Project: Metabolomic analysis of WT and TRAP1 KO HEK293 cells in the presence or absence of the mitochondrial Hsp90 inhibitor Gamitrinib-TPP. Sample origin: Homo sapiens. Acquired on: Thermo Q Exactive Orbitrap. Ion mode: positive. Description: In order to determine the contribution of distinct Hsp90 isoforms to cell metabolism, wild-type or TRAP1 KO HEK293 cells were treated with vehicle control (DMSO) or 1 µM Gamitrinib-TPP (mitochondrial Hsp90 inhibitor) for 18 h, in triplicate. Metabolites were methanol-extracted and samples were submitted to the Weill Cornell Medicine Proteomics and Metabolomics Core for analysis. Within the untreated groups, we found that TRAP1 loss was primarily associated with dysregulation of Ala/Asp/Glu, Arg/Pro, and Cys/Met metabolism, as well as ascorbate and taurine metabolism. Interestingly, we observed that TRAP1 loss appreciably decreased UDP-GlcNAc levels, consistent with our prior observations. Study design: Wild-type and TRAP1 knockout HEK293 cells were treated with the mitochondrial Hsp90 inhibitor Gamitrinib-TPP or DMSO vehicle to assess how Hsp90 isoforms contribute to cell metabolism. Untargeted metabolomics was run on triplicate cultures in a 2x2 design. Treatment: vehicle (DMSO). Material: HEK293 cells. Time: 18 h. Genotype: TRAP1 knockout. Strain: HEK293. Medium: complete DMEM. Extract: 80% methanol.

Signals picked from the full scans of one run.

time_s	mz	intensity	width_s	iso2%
874	382.856	2.1e4	26	-
875	420.840	3.8e4	22	-
875	278.871	3.0e4	21	-
875	356.887	1.6e4	35	-
877	262.897	1.3e5	21	-
877	271.053	1.2e5	13	-
877	284.879	2.9e4	22	-
877	382.883	2.7e4	30	-
877	500.806	1.8e4	17	-
877	391.002	1.7e4	9	-
878	278.910	4.9e4	18	-
878	212.954	3.1e4	17	-
878	357.249	2.9e4	26	-
878	340.874	2.5e4	21	-
878	205.947	2.3e4	21	-
879	158.913	8.2e4	17	-
879	318.893	7.1e4	18	-
879	224.992	4.5e4	17	-
879	180.894	3.8e4	21	-
879	198.943	3.5e4	17	-
879	240.916	2.8e4	18	-
879	190.972	2.6e4	12	-
879	438.842	2.4e4	14	-
879	310.921	1.9e4	11	-
879	396.871	1.8e4	16	-
879	256.928	1.7e4	14	-
879	612.127	1.7e4	12	-
879	176.962	1.7e4	13	-
879	185.961	1.6e4	16	-
879	276.921	1.5e4	16	-
879	240.906	1.5e4	13	-
881	257.932	6.5e4	13	-
881	192.032	4.8e4	16	-
881	252.977	2.9e4	13	-
881	264.884	2.1e4	12	-
882	278.862	6.0e4	14	-
882	398.858	3.2e4	17	-
882	199.939	3.1e4	16	-
882	144.934	1.7e4	14	-
883	262.888	2.3e5	14	-
883	164.921	1.7e5	21	-
883	137.983	5.3e4	13	-
883	382.836	3.4e4	12	-
883	466.014	2.6e4	20	-
883	304.906	2.6e4	21	-
883	133.028	1.8e4	11	-
883	303.915	1.5e4	11	-
883	114.096	1.5e4	34	-
883	220.916	1.4e4	13	-
885	444.032	1.5e5	17	-
885	522.932	3.1e4	18	-
885	284.870	2.3e4	13	-
885	382.847	1.6e4	13	-
886	775.212	5.2e4	25	-
886	299.014	4.8e4	18	-
886	648.891	3.8e4	14	-
886	561.969	2.6e4	16	-
886	626.904	2.4e4	13	-
887	528.940	1.7e5	20	-
887	547.972	6.5e4	17	19
887	606.084	5.7e4	14	-
887	259.021	5.2e4	18	-
887	566.924	3.1e4	17	-
887	544.914	2.8e4	16	-
887	563.949	2.2e4	16	-
887	599.979	1.7e4	17	-
887	646.891	1.5e4	13	-
887	628.066	1.4e4	12	-
889	277.032	6.4e4	17	-
889	523.971	4.0e4	18	-
889	264.054	2.7e4	17	-
889	338.030	2.4e4	14	-
889	524.956	2.4e4	17	-
889	340.028	1.7e4	24	-
889	380.112	1.5e4	11	-
889	310.096	1.4e4	26	-
890	294.058	3.8e4	17	-
890	439.156	3.4e4	14	-
890	150.113	2.6e4	433	-
890	356.076	1.7e4	17	-
893	550.922	3.0e4	17	-
893	223.058	1.8e4	147	-
894	588.906	2.3e4	20	-
897	191.139	2.0e4	20	-
898	243.158	4.2e4	24	-
899	314.964	1.5e4	16	-
900	565.941	1.4e4	17	-
902	505.975	1.2e5	21	-
902	380.859	5.5e4	68	-
903	310.009	3.6e4	16	-
904	425.140	9.7e4	13	-
904	527.957	5.3e4	18	-
906	501.018	1.7e4	21	-
907	334.975	2.3e4	22	-
907	447.122	2.2e4	17	-
907	546.988	1.4e4	16	-
907	212.149	1.4e4	116	-
908	215.016	1.4e5	18	-
908	112.051	6.7e4	42	-
908	223.083	4.9e4	30	-
908	420.938	2.0e4	22	-
908	230.990	1.9e4	14	-
908	297.057	1.4e4	22	-
910	252.972	3.7e4	24	-
910	258.980	3.0e4	28	-
910	398.956	1.8e4	20	-
910	454.935	1.7e4	24	-
911	316.051	3.7e4	24	-
912	356.957	3.8e4	26	-
912	378.939	1.4e4	22	-
914	433.106	1.8e4	14	-
915	411.124	3.5e4	18	-
916	115.087	9.5e4	42	-
916	341.003	4.6e4	51	-
919	306.075	3.2e4	18	-
920	134.101	7.4e4	34	-
921	384.967	6.2e4	32	-
921	362.985	4.1e4	57	-
921	106.046	2.0e4	365	-
921	360.884	1.9e4	87	-
923	262.907	1.9e5	148	-
923	406.949	2.4e4	32	-
923	420.851	2.1e4	74	-
923	460.842	1.5e4	82	-
927	189.135	4.5e4	25	-
927	322.874	4.0e4	80	-
927	440.824	2.1e4	60	-
928	163.108	2.0e4	47	-
928	356.858	1.7e4	80	-
928	482.842	1.5e4	74	-
929	161.129	2.2e5	29	-
932	382.866	3.1e4	82	-
932	360.858	2.0e4	80	-
932	290.269	1.4e4	160	-
933	278.881	3.7e4	99	-
933	341.918	2.3e4	86	-
933	251.160	1.8e4	29	-
933	256.899	1.4e4	68	-
936	424.102	1.8e5	14	-
936	328.075	1.1e5	14	-
936	306.093	9.3e4	14	-
936	446.084	4.8e4	13	-
936	316.866	2.3e4	83	-
936	344.049	2.2e4	13	-
937	300.892	1.1e5	88	-
937	418.862	1.7e4	86	-
937	140.071	1.4e4	236	-
940	224.128	1.6e4	274	-
941	405.199	1.5e4	97	-
942	340.884	7.4e4	93	-
942	380.894	1.6e4	82	-
944	183.975	2.0e5	250	-
944	358.030	4.8e4	28	-
944	506.814	1.9e4	84	-
945	284.889	2.6e4	95	-
946	404.865	3.8e4	86	-
946	326.888	3.0e4	96	-
948	487.213	2.5e4	22	-
948	322.993	2.4e4	26	-
950	563.978	1.9e4	24	-
952	545.980	8.9e4	24	-
953	541.024	1.6e4	25	-
954	366.881	2.5e4	84	-
954	199.949	1.4e4	87	-
956	567.962	3.7e4	25	-
956	261.121	3.0e4	105	-
961	140.107	4.2e4	434	-
961	325.161	1.7e4	28	-
961	153.066	1.5e4	16	-
962	246.181	3.2e4	26	-
965	153.066	1.5e4	5	-
969	598.068	1.6e5	16	8
970	250.038	9.7e4	28	-
970	603.024	7.5e4	16	-
970	405.009	5.6e4	14	-
970	625.005	4.4e4	14	-
970	422.036	3.8e4	15	-
970	272.020	1.9e4	29	-
971	141.102	1.9e4	422	-
971	581.041	1.7e4	13	-
974	147.106	3.5e4	13	-
975	294.001	1.4e4	18	-
975	394.301	1.4e4	83	-
978	147.107	6.7e4	11	-
978	117.102	2.2e4	387	-
981	189.135	1.4e4	15	-
982	446.997	3.2e4	26	-
983	112.076	3.7e4	445	-
983	110.060	3.3e4	393	-
983	409.012	2.2e4	29	-
985	144.102	3.2e4	392	-
986	129.102	2.0e5	25	-
986	289.053	1.0e5	28	-
986	387.030	4.6e4	25	-
986	150.091	4.5e4	437	-
986	327.080	3.9e4	24	-
986	207.051	2.3e4	29	-
986	389.013	2.1e4	28	-
986	365.035	1.7e4	24	-
986	185.069	1.5e4	20	-
